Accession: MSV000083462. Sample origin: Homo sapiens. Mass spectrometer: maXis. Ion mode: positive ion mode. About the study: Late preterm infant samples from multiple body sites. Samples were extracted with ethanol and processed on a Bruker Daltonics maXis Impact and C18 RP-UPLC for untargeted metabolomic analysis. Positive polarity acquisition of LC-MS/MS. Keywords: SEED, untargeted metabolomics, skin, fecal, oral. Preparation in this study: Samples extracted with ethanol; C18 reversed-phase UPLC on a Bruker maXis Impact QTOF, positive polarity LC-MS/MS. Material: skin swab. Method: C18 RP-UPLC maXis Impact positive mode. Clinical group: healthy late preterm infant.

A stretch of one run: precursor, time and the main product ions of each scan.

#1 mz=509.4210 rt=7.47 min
71.0895 -- 59
85.1056 -- 117
89.0633 -- 477
111.1202 -- 34
127.1535 -- 47
133.0906 -- 675
134.0925 -- 59
177.1182 -- 259
180.9941 -- 33
183.2157 -- 36
205.0988 -- 44
251.0872 -- 33
274.1866 -- 48
283.1828 -- 35
296.2020 -- 1000
296.7033 -- 332
297.2030 -- 97
327.2126 -- 80
367.0915 -- 47
397.1745 -- 38
441.1771 -- 59
507.3253 -- 93

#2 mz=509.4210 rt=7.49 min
71.0899 -- 115
85.1048 -- 248
87.0475 -- 77
89.0631 -- 822
90.0658 -- 104
99.1205 -- 49
127.1528 -- 79
133.0898 -- 1000
134.0923 -- 105
177.1164 -- 374
180.9947 -- 48
183.2169 -- 82
274.1893 -- 57
296.2013 -- 719
296.7047 -- 191
297.2044 -- 67
327.2178 -- 86
339.1000 -- 52
367.0937 -- 59
369.1848 -- 49
441.1673 -- 55
507.3320 -- 70

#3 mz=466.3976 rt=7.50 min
71.0903 -- 94
85.1037 -- 189
89.0630 -- 768
99.1188 -- 59
107.0737 -- 58
133.0900 -- 917
134.0954 -- 82
152.9995 -- 173
161.0691 -- 151
162.9843 -- 216
177.1179 -- 298
180.9956 -- 1000
195.1314 -- 78
199.0044 -- 285
237.0609 -- 112
239.1551 -- 122
252.1735 -- 409
283.1849 -- 151
296.2047 -- 44
311.1313 -- 73
318.2095 -- 58
321.1322 -- 43

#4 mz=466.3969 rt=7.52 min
71.0891 -- 225
85.1050 -- 244
89.0633 -- 1000
90.0666 -- 85
113.1395 -- 58
123.1216 -- 48
133.0903 -- 844
134.9898 -- 44
149.1403 -- 50
152.9979 -- 176
161.0685 -- 53
162.9858 -- 173
177.1148 -- 187
180.9954 -- 777
183.2160 -- 72
199.0074 -- 151
237.0639 -- 83
239.1556 -- 115
252.1748 -- 267
283.1845 -- 154
318.2158 -- 90
431.2639 -- 54

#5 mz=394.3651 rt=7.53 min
89.0630 -- 717
133.0891 -- 1000
149.0665 -- 158
151.1005 -- 362
177.1142 -- 287
195.1285 -- 970
377.3395 -- 302

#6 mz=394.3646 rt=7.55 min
89.0638 -- 946
105.0345 -- 199
133.0903 -- 1000
145.1085 -- 210
151.1002 -- 312
177.1190 -- 206
195.1300 -- 797
377.3474 -- 267
391.7713 -- 222

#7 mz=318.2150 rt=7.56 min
105.0364 -- 113
106.0408 -- 47
139.0566 -- 57
145.0215 -- 66
145.0919 -- 44
149.0632 -- 334
150.0671 -- 368
161.0674 -- 174
163.0314 -- 94
181.0448 -- 115
183.0839 -- 109
189.0489 -- 195
205.0964 -- 109
207.0598 -- 351
225.0705 -- 55
227.1117 -- 140
233.0750 -- 162
251.0875 -- 349
275.1996 -- 73
277.1021 -- 191
296.1993 -- 166
318.2149 -- 1000

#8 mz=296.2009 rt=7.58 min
119.0074 -- 60
139.0540 -- 104
145.0239 -- 75
148.0594 -- 63
161.0164 -- 95
161.0690 -- 313
163.0332 -- 164
181.0432 -- 216
183.0834 -- 272
189.0486 -- 70
205.0954 -- 132
207.0588 -- 407
215.0316 -- 68
225.0727 -- 114
233.0755 -- 298
251.0880 -- 487
252.0888 -- 57
274.1869 -- 97
277.1053 -- 300
278.1026 -- 56
296.1999 -- 1000

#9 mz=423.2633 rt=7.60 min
85.1046 -- 14
89.0630 -- 60
106.9903 -- 10
133.0902 -- 43
134.9884 -- 108
152.9992 -- 533
154.0035 -- 13
162.9838 -- 358
163.9863 -- 16
171.0096 -- 14
180.9950 -- 1000
181.9983 -- 46
183.0002 -- 11
199.0061 -- 178
237.0583 -- 49
239.1554 -- 15
255.0695 -- 11
311.1363 -- 12

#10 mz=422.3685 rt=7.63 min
85.1047 -- 48
89.0636 -- 427
107.0732 -- 31
127.1508 -- 31
133.0898 -- 347
134.9870 -- 80
141.1681 -- 30
151.1052 -- 30
152.9990 -- 538
162.9832 -- 315
177.1184 -- 91
180.9942 -- 1000
182.0006 -- 55
199.0037 -- 134
222.0300 -- 34
237.0554 -- 39
239.1538 -- 87
240.1611 -- 33
252.1749 -- 36
311.1319 -- 38
387.2225 -- 38

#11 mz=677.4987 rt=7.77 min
337.1141 -- 133
338.1169 -- 18
365.1465 -- 228
366.1481 -- 49
675.4753 -- 9
677.4981 -- 1000

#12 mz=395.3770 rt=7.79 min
81.0729 -- 260
89.0625 -- 156
95.0886 -- 340
105.0733 -- 229
107.0889 -- 277
109.1043 -- 290
117.0717 -- 228
123.1215 -- 219
131.0876 -- 277
133.0875 -- 160
133.1047 -- 573
145.1050 -- 1000
147.1186 -- 583
157.1045 -- 264
159.1206 -- 750
161.1372 -- 279
171.1214 -- 171
173.1412 -- 250
185.1387 -- 158
199.1521 -- 175
213.1679 -- 300
395.3765 -- 833

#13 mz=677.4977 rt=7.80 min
337.1131 -- 194
338.1128 -- 28
339.1156 -- 5
361.2771 -- 8
365.1451 -- 387
366.1481 -- 69
367.1496 -- 6
675.4224 -- 10
675.4781 -- 15
677.4986 -- 1000

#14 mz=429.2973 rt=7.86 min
105.0382 -- 46
125.0660 -- 91
125.0995 -- 143
127.0403 -- 49
149.0648 -- 44
151.0800 -- 422
153.0936 -- 67
167.0782 -- 43
179.0758 -- 302
185.1375 -- 55
197.0858 -- 219
207.0664 -- 75
225.0813 -- 382
226.0836 -- 96
427.3474 -- 1000

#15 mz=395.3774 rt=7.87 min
81.0735 -- 220
95.0896 -- 272
105.0732 -- 258
107.0889 -- 156
109.1049 -- 243
117.0726 -- 138
119.0882 -- 187
131.0889 -- 330
133.1046 -- 503
135.1203 -- 157
143.0881 -- 163
145.1051 -- 1000
147.1205 -- 570
157.1061 -- 181
159.1212 -- 929
160.1243 -- 138
161.1355 -- 160
173.1369 -- 271
199.1524 -- 182
213.1686 -- 220
255.2182 -- 149
395.3759 -- 865

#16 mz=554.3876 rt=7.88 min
133.0869 -- 16
175.1390 -- 19
551.3816 -- 35
551.8682 -- 14
552.3690 -- 14
554.3842 -- 1000

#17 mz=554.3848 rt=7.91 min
89.0619 -- 16
551.3706 -- 52
551.8681 -- 19
554.3838 -- 1000

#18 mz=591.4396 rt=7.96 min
81.0729 -- 14
411.3717 -- 1000
412.3761 -- 314
413.3791 -- 46
429.3848 -- 44
430.3893 -- 12
589.4417 -- 521
591.4459 -- 31

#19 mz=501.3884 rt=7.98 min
149.0599 -- 6
261.1168 -- 7
499.3650 -- 11
501.3868 -- 1000

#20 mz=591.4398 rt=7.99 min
393.3606 -- 13
411.3723 -- 1000
412.3763 -- 302
413.3807 -- 29
429.3790 -- 37
430.3870 -- 14
589.4416 -- 376
591.4437 -- 37

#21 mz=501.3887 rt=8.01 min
95.0937 -- 10
261.1111 -- 11
499.3573 -- 9
499.3922 -- 16
501.3885 -- 1000

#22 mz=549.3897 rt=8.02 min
337.1111 -- 187
338.1181 -- 22
546.4194 -- 193
547.3787 -- 126
549.3871 -- 1000

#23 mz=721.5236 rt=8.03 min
184.0754 -- 34
211.1343 -- 25
337.1149 -- 32
719.4500 -- 77
721.5238 -- 1000

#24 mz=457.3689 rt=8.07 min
109.1044 -- 98
119.0883 -- 62
135.1177 -- 69
147.1215 -- 109
149.1350 -- 87
175.1513 -- 64
187.1525 -- 77
189.1651 -- 72
203.1518 -- 84
215.1501 -- 94
257.1966 -- 70
283.2147 -- 102
403.3462 -- 116
419.3402 -- 62
421.3581 -- 579
422.3586 -- 289
433.2042 -- 71
437.3490 -- 222
439.3676 -- 139
440.3684 -- 112
455.3052 -- 68
455.3629 -- 1000

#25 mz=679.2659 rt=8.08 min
337.1124 -- 523
338.1144 -- 90
339.1211 -- 21
365.0715 -- 30
365.1445 -- 1000
366.1470 -- 270
367.1495 -- 51
676.4600 -- 12
677.2518 -- 24
677.3992 -- 30
677.4955 -- 467

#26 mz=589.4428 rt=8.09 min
111.1202 -- 11
135.1168 -- 12
289.2542 -- 12
317.1829 -- 12
393.3648 -- 16
411.3713 -- 706
412.3738 -- 152
413.3766 -- 20
429.3835 -- 18
587.3243 -- 19
587.4080 -- 22
589.4409 -- 1000

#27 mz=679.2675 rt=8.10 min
337.1122 -- 489
338.1196 -- 91
365.0728 -- 14
365.1444 -- 1000
366.1489 -- 175
367.1544 -- 24
514.4253 -- 24
676.4387 -- 11
677.2473 -- 14
677.4967 -- 521

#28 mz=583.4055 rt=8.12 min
133.0907 -- 14
175.1348 -- 11
227.1306 -- 14
337.1119 -- 18
365.1434 -- 14
447.3109 -- 14
483.3791 -- 15
580.3942 -- 24
581.2979 -- 17
581.3950 -- 26
583.4055 -- 1000

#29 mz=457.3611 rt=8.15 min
109.1061 -- 16
147.1229 -- 11
149.0662 -- 13
177.1322 -- 13
187.1514 -- 13
421.3510 -- 58
422.3569 -- 26
437.3488 -- 31
439.3611 -- 21
455.3036 -- 15
455.3603 -- 141
457.3600 -- 1000

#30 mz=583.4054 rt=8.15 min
83.0900 -- 11
117.0949 -- 19
267.1583 -- 12
337.1147 -- 11
389.2627 -- 13
483.3787 -- 15
580.3966 -- 21
581.4052 -- 20
583.4040 -- 1000

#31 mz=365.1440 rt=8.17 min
105.0370 -- 50
243.1020 -- 57
363.1911 -- 45
365.1413 -- 1000

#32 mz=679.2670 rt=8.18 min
337.1128 -- 493
338.0737 -- 15
338.1154 -- 104
339.1218 -- 15
365.1444 -- 1000
366.1463 -- 239
367.1519 -- 41
677.4360 -- 27
677.4850 -- 44

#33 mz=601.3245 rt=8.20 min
177.0323 -- 31
179.0719 -- 127
180.0742 -- 14
259.0401 -- 165
260.0418 -- 14
315.1035 -- 376
316.1073 -- 58
365.1423 -- 17
371.1312 -- 14
427.1938 -- 17
443.1907 -- 35
445.2083 -- 16
471.1847 -- 106
472.1883 -- 25
499.2542 -- 107
500.2562 -- 24
501.2703 -- 51
527.2487 -- 157
528.2517 -- 46
545.2605 -- 170
546.2634 -- 47
601.3244 -- 1000

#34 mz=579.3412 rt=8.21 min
145.0079 -- 26
152.9981 -- 61
162.9826 -- 86
180.9934 -- 398
191.0135 -- 32
199.0040 -- 95
216.9943 -- 63
219.0090 -- 81
235.0054 -- 375
237.0576 -- 83
244.9893 -- 198
245.9922 -- 26
263.0005 -- 1000
264.0028 -- 107
281.0126 -- 56
291.0698 -- 37
293.1225 -- 30
319.0641 -- 140
337.0750 -- 24
375.1281 -- 55
393.1396 -- 47
449.2037 -- 66

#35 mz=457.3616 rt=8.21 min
81.0748 -- 15
127.0437 -- 34
153.0212 -- 31
171.0314 -- 23
199.0287 -- 111
200.0335 -- 17
217.0407 -- 31
341.2862 -- 16
422.3586 -- 16
423.3292 -- 20
437.3485 -- 18
455.3255 -- 15
455.3635 -- 20
457.3596 -- 1000

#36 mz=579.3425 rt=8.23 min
152.9986 -- 56
162.9837 -- 67
180.9934 -- 468
199.0040 -- 100
216.9944 -- 69
219.0095 -- 92
235.0052 -- 379
236.0091 -- 28
237.0575 -- 94
244.9898 -- 214
263.0003 -- 1000
264.0031 -- 93
275.0739 -- 27
281.0120 -- 39
291.0699 -- 45
293.1214 -- 30
319.0651 -- 163
320.0668 -- 29
337.0758 -- 33
375.1288 -- 64
393.1396 -- 59
449.2034 -- 80

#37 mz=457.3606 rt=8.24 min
127.0428 -- 119
149.1370 -- 30
153.0228 -- 46
169.0180 -- 30
171.0338 -- 69
199.0282 -- 182
200.0296 -- 53
217.0361 -- 62
437.3516 -- 30
455.3557 -- 69
457.3623 -- 1000

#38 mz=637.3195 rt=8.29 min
147.1197 -- 93
239.0505 -- 28
295.1159 -- 40
325.2066 -- 462
326.2079 -- 48
337.0303 -- 180
337.0774 -- 43
337.1131 -- 414
338.0332 -- 38
338.1139 -- 46
393.0954 -- 377
394.1014 -- 72
469.1349 -- 36
525.1917 -- 296
526.1941 -- 95
581.1543 -- 34
581.2528 -- 1000
582.2569 -- 429
583.2652 -- 61
634.4489 -- 44
635.4222 -- 77
637.3203 -- 482

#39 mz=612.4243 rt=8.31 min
269.1422 -- 24
315.0990 -- 30
389.1764 -- 19
411.3667 -- 23
475.1642 -- 16
561.2522 -- 17
609.3565 -- 15
609.4209 -- 36
609.9197 -- 39
610.3538 -- 18
610.4164 -- 17
612.4251 -- 1000

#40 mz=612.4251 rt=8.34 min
117.0957 -- 18
157.1083 -- 13
179.0714 -- 13
180.9937 -- 19
259.0406 -- 16
269.1404 -- 24
283.2672 -- 13
315.1027 -- 27
317.1796 -- 13
365.1396 -- 11
487.1795 -- 12
505.3383 -- 10
543.2465 -- 12
609.3480 -- 21
609.4183 -- 29
609.9146 -- 15
610.3488 -- 12
612.4257 -- 1000

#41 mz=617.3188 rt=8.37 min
179.0712 -- 92
259.0384 -- 122
269.1418 -- 220
315.1044 -- 229
333.1143 -- 59
351.1458 -- 51
389.1761 -- 149
393.9779 -- 100
413.9854 -- 68
415.9824 -- 66
455.9987 -- 92
476.0004 -- 102
477.9945 -- 183
540.0167 -- 536
558.0272 -- 210
561.2547 -- 95
562.2589 -- 54
613.4316 -- 57
613.9296 -- 105
614.4336 -- 61
615.4404 -- 76
617.3180 -- 1000

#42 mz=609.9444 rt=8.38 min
115.0755 -- 396
117.0922 -- 821
175.1364 -- 396
337.1137 -- 498
409.1299 -- 336
505.3408 -- 332
606.9117 -- 370
607.4236 -- 1000
608.3955 -- 438
608.4414 -- 562

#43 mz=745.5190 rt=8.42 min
184.0739 -- 14
309.2873 -- 10
310.2933 -- 16
337.1163 -- 12
743.4879 -- 18
745.5200 -- 1000

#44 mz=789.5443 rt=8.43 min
309.2911 -- 29
337.1147 -- 83
365.1437 -- 34
445.2416 -- 50
475.3300 -- 27
551.3278 -- 50
787.5070 -- 38
787.5591 -- 47
789.5474 -- 1000

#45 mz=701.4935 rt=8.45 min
115.0805 -- 9
184.0796 -- 7
309.2812 -- 10
310.2896 -- 14
311.2919 -- 12
337.1058 -- 10
365.1504 -- 18
699.4346 -- 10
701.4922 -- 1000

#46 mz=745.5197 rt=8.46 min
184.0771 -- 24
337.1106 -- 31
366.1482 -- 18
742.4632 -- 24
742.5242 -- 24
743.5023 -- 46
745.5215 -- 1000

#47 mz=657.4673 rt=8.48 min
227.1411 -- 8
309.2822 -- 8
337.1089 -- 15
339.1169 -- 9
421.2334 -- 8
611.4131 -- 8
654.4361 -- 9
655.4451 -- 13
657.4670 -- 1000

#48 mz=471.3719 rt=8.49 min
251.0547 -- 43
311.2961 -- 59
469.3670 -- 116
471.3753 -- 1000

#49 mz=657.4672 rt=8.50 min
337.1018 -- 18
338.1161 -- 18
611.4352 -- 33
655.4291 -- 27
657.4679 -- 1000

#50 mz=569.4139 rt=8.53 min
311.3031 -- 13
368.3541 -- 13
566.3455 -- 13
566.4301 -- 15
567.3771 -- 35
569.4139 -- 1000

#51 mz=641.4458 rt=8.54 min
117.0930 -- 14
325.2061 -- 228
326.2053 -- 23
337.1094 -- 108
338.1117 -- 14
639.4441 -- 13
641.4453 -- 1000

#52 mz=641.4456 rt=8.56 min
117.0913 -- 8
157.1063 -- 8
233.1804 -- 8
325.2040 -- 108
326.2090 -- 27
337.1125 -- 83
338.1125 -- 22
447.3021 -- 10
505.3373 -- 8
563.3856 -- 8
621.4229 -- 11
638.4108 -- 13
639.3831 -- 11
639.9016 -- 12
641.4459 -- 1000

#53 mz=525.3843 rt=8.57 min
267.1265 -- 55
522.5922 -- 53
523.3679 -- 273
525.3864 -- 1000

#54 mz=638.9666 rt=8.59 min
117.0926 -- 127
175.1366 -- 113
233.1792 -- 82
309.2878 -- 92
325.2052 -- 1000
326.2098 -- 178
333.2183 -- 83
337.1107 -- 747
338.1138 -- 143
445.2866 -- 76
447.2896 -- 70
448.3214 -- 78
505.3466 -- 132
563.3853 -- 113
621.4254 -- 82
635.4452 -- 143
637.3859 -- 87

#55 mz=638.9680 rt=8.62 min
184.0814 -- 74
325.2050 -- 1000
326.2052 -- 129
337.1098 -- 630
338.1117 -- 207
389.2655 -- 104
505.3469 -- 119
563.3833 -- 95
621.4320 -- 70
636.5087 -- 86
637.3571 -- 76
637.4318 -- 137

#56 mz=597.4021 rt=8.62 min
115.0762 -- 34
261.1383 -- 44
365.1396 -- 36
574.3926 -- 101
595.3620 -- 62
595.3947 -- 58
595.4527 -- 32
597.4005 -- 1000

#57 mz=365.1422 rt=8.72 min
95.0871 -- 39
105.0362 -- 57
109.1022 -- 47
131.0880 -- 59
133.1028 -- 81
145.1051 -- 135
147.1191 -- 112
149.0232 -- 68
159.1212 -- 74
243.1026 -- 82
365.1421 -- 1000

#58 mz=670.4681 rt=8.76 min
117.0933 -- 10
157.1076 -- 11
175.1373 -- 7
313.2048 -- 8
325.2040 -- 32
331.2181 -- 8
365.1404 -- 38
366.1463 -- 8
505.3441 -- 10
563.3930 -- 9
667.4189 -- 20
667.4719 -- 18
667.5149 -- 30
668.4130 -- 13
668.4806 -- 11
668.5364 -- 12
670.4668 -- 1000

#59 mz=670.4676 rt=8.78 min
117.0928 -- 11
157.1085 -- 5
175.1391 -- 10
233.1793 -- 7
325.2055 -- 16
326.2117 -- 8
365.1443 -- 27
389.2511 -- 6
390.2596 -- 5
447.3020 -- 15
505.3362 -- 7
667.4181 -- 17
667.5251 -- 17
668.4089 -- 8
668.4545 -- 7
668.5242 -- 6
670.4658 -- 1000

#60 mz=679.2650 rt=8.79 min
174.0720 -- 11
203.0951 -- 21
243.1028 -- 11
337.1103 -- 546
338.1140 -- 111
365.1425 -- 1000
366.1456 -- 207
367.1460 -- 30
676.4161 -- 12
676.4513 -- 25
676.9334 -- 12
677.4584 -- 66

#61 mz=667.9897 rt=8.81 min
117.0950 -- 549
157.1182 -- 293
175.1388 -- 392
186.1203 -- 345
233.1816 -- 259
325.2028 -- 1000
337.1062 -- 199
365.1441 -- 798
366.1479 -- 301
389.2558 -- 446
447.2974 -- 473
505.3433 -- 293
563.3894 -- 219
664.4875 -- 207
665.4336 -- 305
665.5108 -- 537
666.4335 -- 246

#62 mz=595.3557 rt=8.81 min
465.2160 -- 68
537.2802 -- 69
539.2875 -- 113
593.3398 -- 197
593.4097 -- 59
595.3573 -- 1000

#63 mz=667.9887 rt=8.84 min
115.0788 -- 261
117.0931 -- 334
175.1363 -- 354
186.1304 -- 215
233.1786 -- 391
325.2053 -- 899
337.1113 -- 178
365.1426 -- 1000
389.2568 -- 251
407.2086 -- 310
447.2976 -- 484
505.3408 -- 229
506.3449 -- 176
563.3842 -- 188
564.3848 -- 231
621.4212 -- 221
665.4070 -- 160
665.5038 -- 290
